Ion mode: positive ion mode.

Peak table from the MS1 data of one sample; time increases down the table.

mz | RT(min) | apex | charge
130.964 | 0.33 | 4.9e1 | -
186.954 | 0.38 | 4.1e1 | -
145.928 | 0.45 | 3.0e1 | -
118.942 | 0.51 | 3.3e1 | -
128.950 | 0.58 | 6.5e1 | -
117.934 | 0.59 | 3.8e1 | -
143.961 | 0.59 | 3.3e1 | -
143.957 | 0.60 | 3.7e1 | -
145.931 | 0.61 | 3.2e1 | -
157.999 | 0.63 | 5.4e1 | -
186.955 | 0.63 | 3.5e1 | -
129.138 | 0.69 | 5.0e1 | -
112.112 | 0.69 | 4.3e1 | -
638.877 | 0.71 | 1.4e2 | -
641.875 | 0.71 | 1.4e2 | -
656.852 | 0.71 | 1.1e2 | -
183.962 | 0.71 | 1.0e2 | -
442.872 | 0.71 | 1.0e2 | -
269.944 | 0.71 | 7.3e1 | -
296.942 | 0.71 | 5.9e1 | -
105.002 | 0.71 | 5.4e1 | -
129.022 | 0.71 | 4.2e1 | -
130.017 | 0.71 | 4.2e1 | -
680.814 | 0.71 | 3.6e1 | -
151.034 | 0.72 | 1.6e2 | 1
382.923 | 0.72 | 1.4e2 | -
384.922 | 0.72 | 1.2e2 | -
312.914 | 0.72 | 1.2e2 | -
268.944 | 0.72 | 1.1e2 | -
184.959 | 0.72 | 1.1e2 | -
263.932 | 0.72 | 1.0e2 | -
410.917 | 0.72 | 1.0e2 | -
654.853 | 0.72 | 9.3e1 | -
540.870 | 0.72 | 9.2e1 | -
556.849 | 0.72 | 8.7e1 | 1
412.916 | 0.72 | 8.2e1 | -
655.850 | 0.72 | 8.0e1 | -
100.023 | 0.72 | 8.0e1 | -
149.953 | 0.72 | 7.6e1 | -
239.962 | 0.72 | 7.5e1 | -
